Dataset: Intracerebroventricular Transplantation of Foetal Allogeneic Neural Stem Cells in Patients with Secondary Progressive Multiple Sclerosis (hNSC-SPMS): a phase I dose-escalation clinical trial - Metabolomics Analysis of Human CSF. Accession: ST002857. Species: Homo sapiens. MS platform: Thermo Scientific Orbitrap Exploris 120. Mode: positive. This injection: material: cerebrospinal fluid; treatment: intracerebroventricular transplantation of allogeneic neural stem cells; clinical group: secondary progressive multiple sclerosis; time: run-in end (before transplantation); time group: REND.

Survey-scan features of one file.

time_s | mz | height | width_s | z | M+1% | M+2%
142 | 338.2901 | 1.5e5 | 1 | - | - | -
142 | 314.2327 | 9.4e4 | 1 | - | - | -
142 | 488.8726 | 8.3e4 | 8 | - | - | -
142 | 428.3736 | 6.3e4 | 4 | - | - | -
142 | 155.0468 | 6.0e4 | 1 | - | - | -
142 | 624.8478 | 4.5e4 | 6 | - | - | -
142 | 113.0711 | 5.7e5 | 1 | - | - | -
142 | 124.0870 | 5.5e5 | 1 | - | - | -
142 | 277.2374 | 4.8e5 | 1 | 1 | 20 | -
142 | 294.2639 | 4.4e5 | 1 | 1 | 16 | -
142 | 249.1851 | 1.8e5 | 2 | 1 | 16 | -
142 | 540.8897 | 1.6e5 | 8 | - | - | -
142 | 211.1093 | 1.2e5 | 1 | - | - | -
142 | 314.3418 | 5.3e4 | 5 | - | - | -
142 | 347.1957 | 4.6e4 | 2 | - | - | -
143 | 219.1955 | 3.0e5 | 1 | - | - | -
143 | 330.1805 | 1.6e5 | 1 | - | - | -
143 | 608.8773 | 1.4e5 | 8 | - | - | -
143 | 233.2111 | 1.2e5 | 1 | - | - | -
143 | 312.2298 | 8.1e4 | 1 | - | - | -
143 | 936.2020 | 5.0e4 | 4 | 1 | 36 | -
143 | 235.1693 | 5.1e5 | 1 | - | - | -
143 | 80.0495 | 3.1e5 | 6 | - | - | -
143 | 210.1852 | 8.1e4 | 1 | - | - | -
143 | 647.3923 | 7.9e4 | 2 | 1 | 38 | -
143 | 413.2875 | 6.8e4 | 1 | - | - | -
143 | 745.1544 | 6.2e4 | 2 | 1 | 54 | 54
143 | 931.2035 | 5.1e5 | 3 | 1 | 79 | 69
143 | 487.0920 | 2.8e5 | 2 | 1 | 28 | 22
143 | 355.2844 | 2.6e5 | 1 | - | - | -
143 | 926.2474 | 1.5e5 | 3 | 1 | 82 | -
143 | 381.2612 | 1.3e5 | 1 | - | - | -
143 | 762.1810 | 6.5e4 | 1 | 1 | 61 | 43
143 | 835.1239 | 6.4e4 | 2 | 1 | 65 | 46
143 | 278.2478 | 6.1e4 | 2 | - | - | -
143 | 349.2350 | 5.2e4 | 1 | - | - | -
143 | 577.1060 | 4.6e4 | 2 | 1 | 43 | -
143 | 296.2585 | 7.6e5 | 2 | 1 | 20 | -
143 | 357.3000 | 3.9e5 | 1 | 1 | 21 | -
143 | 375.3106 | 8.5e4 | 1 | - | - | -
143 | 339.2894 | 7.8e4 | 1 | - | - | -
143 | 632.1539 | 6.0e4 | 2 | - | - | -
143 | 257.2111 | 5.2e4 | 1 | - | - | -
144 | 637.1092 | 3.5e5 | 2 | 1 | 49 | 31
144 | 465.2801 | 2.7e5 | 1 | 1 | 22 | -
144 | 609.3402 | 2.4e5 | 1 | - | - | -
144 | 601.2550 | 5.5e4 | 1 | - | - | -
144 | 533.2676 | 4.6e4 | 1 | - | - | -
144 | 669.2425 | 4.6e4 | 1 | - | - | -
144 | 365.1360 | 6.4e5 | 2 | 1 | 19 | -
144 | 417.3453 | 3.2e5 | 1 | 1 | 27 | -
144 | 547.0698 | 1.1e5 | 1 | - | - | -
144 | 369.2248 | 8.3e5 | 1 | 1 | 20 | -
144 | 167.0554 | 6.0e5 | 2 | 1 | 5 | 7
144 | 298.0820 | 4.7e5 | 2 | 1 | 9 | 8
144 | 406.1386 | 3.7e5 | 2 | 1 | 23 | 16
144 | 149.0449 | 3.3e5 | 2 | - | - | -
144 | 443.0312 | 3.2e5 | 1 | 1 | 33 | 21
144 | 415.0874 | 3.1e5 | 2 | 1 | 13 | -
144 | 135.0029 | 3.1e5 | 1 | - | - | -
144 | 190.0714 | 2.8e5 | 2 | - | - | -
144 | 433.0756 | 1.9e5 | 1 | 1 | 22 | -
144 | 634.8765 | 1.7e5 | 6 | 1 | 15 | -
144 | 741.1958 | 1.5e5 | 1 | - | - | -
144 | 338.2303 | 1.4e5 | 1 | - | - | -
144 | 465.0132 | 1.3e5 | 2 | 1 | 30 | -
144 | 742.1965 | 1.2e5 | 1 | 1 | 68 | -
144 | 427.0678 | 1.1e5 | 1 | - | - | -
144 | 87.0918 | 8.6e4 | 1 | - | - | -
144 | 80.9479 | 8.5e4 | 1 | - | - | -
144 | 396.0701 | 8.1e4 | 1 | - | - | -
144 | 393.1055 | 7.0e4 | 1 | - | - | -
144 | 168.0550 | 6.9e4 | 1 | - | - | -
144 | 431.1336 | 5.6e4 | 1 | - | - | -
144 | 906.8263 | 5.4e4 | 2 | - | - | -
144 | 683.0434 | 4.9e4 | 1 | - | - | -
144 | 136.0482 | 4.8e4 | 1 | - | - | -
144 | 159.9692 | 4.6e4 | 3 | - | - | -
144 | 313.2350 | 1.3e5 | 2 | - | - | -
144 | 363.9298 | 6.5e4 | 7 | - | - | -
145 | 463.2644 | 4.9e5 | 1 | 1 | 20 | -
145 | 373.2949 | 4.5e5 | 1 | 1 | 24 | -
145 | 390.3215 | 3.5e5 | 1 | 1 | 22 | -
145 | 407.1017 | 2.9e5 | 1 | - | - | -
145 | 599.2397 | 1.5e5 | 1 | - | - | -
145 | 209.1536 | 1.1e5 | 1 | - | - | -
145 | 667.2265 | 7.8e4 | 1 | - | - | -
145 | 445.2562 | 6.5e4 | 1 | - | - | -
145 | 593.1579 | 6.1e4 | 1 | - | - | -
145 | 531.2520 | 5.0e4 | 2 | - | - | -
145 | 242.5324 | 4.8e4 | 2 | - | - | -
145 | 239.0950 | 3.7e5 | 1 | - | - | -
145 | 221.0843 | 2.1e5 | 1 | - | - | -
145 | 367.2456 | 1.7e5 | 1 | - | - | -
145 | 361.2222 | 1.3e5 | 1 | - | - | -
145 | 795.2043 | 7.9e4 | 2 | 1 | 53 | 63
145 | 240.0945 | 6.1e4 | 1 | - | - | -
145 | 192.0841 | 2.8e5 | 2 | 1 | 7 | -
145 | 555.0794 | 2.5e5 | 1 | 1 | 54 | 28
145 | 776.2324 | 1.3e5 | 2 | - | - | -
145 | 629.1960 | 1.3e5 | 2 | - | - | -
145 | 509.0740 | 1.0e5 | 1 | - | - | -
145 | 912.1976 | 7.6e4 | 2 | - | - | -
145 | 790.2484 | 7.5e4 | 1 | 1 | 55 | -
145 | 368.3158 | 5.1e4 | 1 | - | - | -
145 | 445.3136 | 4.6e4 | 1 | - | - | -
146 | 388.2822 | 1.9e5 | 1 | 1 | 27 | -
146 | 306.2638 | 1.6e5 | 1 | - | - | -
146 | 479.3254 | 1.5e5 | 5 | - | - | -
146 | 547.0589 | 1.2e5 | 1 | - | - | -
146 | 105.0425 | 5.4e4 | 5 | - | - | -
146 | 556.1555 | 3.0e5 | 2 | - | - | -
146 | 631.0779 | 2.7e5 | 1 | - | - | -
146 | 585.0722 | 2.2e5 | 1 | - | - | -
146 | 200.2009 | 1.5e5 | 1 | - | - | -
146 | 123.9645 | 7.3e4 | 2 | - | - | -
146 | 539.1291 | 8.3e5 | 1 | - | - | -
146 | 637.1090 | 5.3e5 | 1 | 1 | 55 | 34
146 | 521.1184 | 4.8e5 | 1 | 1 | 37 | 38
146 | 541.1260 | 2.0e5 | 1 | - | - | -
146 | 239.6645 | 1.8e5 | 5 | 2 | 49 | -
146 | 478.3219 | 4.4e5 | 4 | - | - | -
146 | 217.1046 | 1.2e5 | 9 | - | - | -
146 | 845.1141 | 9.7e4 | 2 | - | - | -
146 | 282.2792 | 8.2e4 | 2 | - | - | -
147 | 728.2295 | 7.5e5 | 4 | 1 | 61 | -
147 | 689.1856 | 1.2e5 | 2 | - | - | -
147 | 121.9663 | 1.2e5 | 2 | - | - | -
147 | 341.0184 | 7.3e4 | 1 | - | - | -
147 | 431.9173 | 6.9e4 | 9 | - | - | -
147 | 279.1592 | 2.7e5 | 1 | - | - | -
147 | 406.2928 | 2.0e5 | 3 | - | - | -
147 | 449.1136 | 1.4e5 | 4 | - | - | -
147 | 741.1071 | 1.1e5 | 1 | - | - | -
147 | 464.1310 | 3.8e5 | 3 | - | - | -
147 | 80.0370 | 2.5e5 | 5 | - | - | -
147 | 370.5572 | 1.4e5 | 2 | - | - | -
147 | 373.0806 | 1.8e5 | 4 | - | - | -
148 | 401.2875 | 8.2e5 | 1 | - | - | -
148 | 315.0931 | 6.7e5 | 3 | - | - | -
148 | 447.0998 | 3.2e5 | 2 | - | - | -
148 | 465.1276 | 2.9e5 | 3 | - | - | -
148 | 207.0317 | 1.2e5 | 2 | - | - | -
148 | 299.0618 | 8.3e5 | 3 | - | - | -
148 | 224.0632 | 8.1e5 | 2 | - | - | -
148 | 733.2424 | 8.0e5 | 3 | 1 | 38 | -
148 | 843.1439 | 6.5e5 | 4 | - | - | -
148 | 382.0446 | 5.0e5 | 1 | - | - | -
148 | 725.1416 | 4.6e5 | 6 | 1 | 41 | -
148 | 669.1567 | 4.1e5 | 2 | - | - | -
148 | 693.1463 | 3.6e5 | 2 | 1 | 71 | -
148 | 845.1431 | 3.5e5 | 4 | 1 | 67 | -
148 | 739.1069 | 3.3e5 | 3 | 1 | 55 | -
148 | 281.0515 | 3.3e5 | 2 | - | - | -
148 | 308.0258 | 3.1e5 | 4 | - | - | -
148 | 716.2291 | 2.3e5 | 4 | - | - | -
148 | 225.0430 | 2.3e5 | 2 | - | - | -
148 | 717.2300 | 1.8e5 | 4 | - | - | -
148 | 327.3818 | 1.7e5 | 4 | - | - | -
148 | 727.2117 | 1.6e5 | 3 | - | - | -
148 | 734.1477 | 1.3e5 | 1 | - | - | -
148 | 726.2134 | 1.2e5 | 4 | - | - | -
148 | 322.0778 | 3.9e5 | 3 | - | - | -
148 | 359.0286 | 3.7e5 | 3 | - | - | -
148 | 691.1394 | 3.4e5 | 3 | - | - | -
148 | 463.2644 | 3.2e5 | 2 | - | - | -
148 | 300.0613 | 2.1e5 | 3 | - | - | -
148 | 671.1530 | 1.6e5 | 2 | - | - | -
148 | 249.0586 | 1.4e5 | 4 | - | - | -
148 | 317.0900 | 1.1e5 | 2 | - | - | -
148 | 298.0818 | 4.2e5 | 3 | - | - | -
148 | 547.0591 | 1.8e5 | 1 | - | - | -
148 | 264.0904 | 9.6e4 | 3 | - | - | -
149 | 724.1443 | 5.1e5 | 6 | - | - | -
149 | 326.3782 | 4.7e5 | 5 | - | - | -
149 | 692.1454 | 4.6e5 | 3 | - | - | -
149 | 844.1447 | 4.3e5 | 4 | - | - | -
149 | 269.2088 | 2.8e5 | 1 | - | - | -
149 | 733.1483 | 2.1e5 | 4 | - | - | -
149 | 79.0291 | 9.5e4 | 6 | - | - | -
150 | 569.2513 | 2.5e5 | 1 | - | - | -
150 | 371.1829 | 1.5e5 | 1 | - | - | -
150 | 88.1122 | 1.2e5 | 5 | - | - | -
150 | 392.3136 | 1.0e5 | 2 | - | - | -
150 | 413.0905 | 2.2e5 | 6 | - | - | -
150 | 845.1145 | 1.4e5 | 2 | 1 | 81 | 57
150 | 184.9855 | 9.5e4 | 5 | - | - | -
150 | 394.3293 | 9.5e4 | 1 | - | - | -
150 | 67.0416 | 7.9e4 | 2 | - | - | -
150 | 521.1359 | 7.2e4 | 1 | - | - | -
150 | 109.0225 | 7.1e4 | 3 | - | - | -
150 | 427.2667 | 3.0e5 | 2 | - | - | -
150 | 523.1829 | 1.4e5 | 1 | - | - | -
150 | 531.3504 | 1.3e5 | 1 | - | - | -
150 | 776.2326 | 1.1e5 | 5 | - | - | -
150 | 790.2490 | 1.0e5 | 4 | - | - | -
150 | 283.2631 | 9.2e4 | 1 | - | - | -
150 | 778.2312 | 6.2e4 | 5 | - | - | -
150 | 213.1418 | 6.1e4 | 5 | - | - | -
150 | 372.3474 | 5.8e4 | 1 | - | - | -
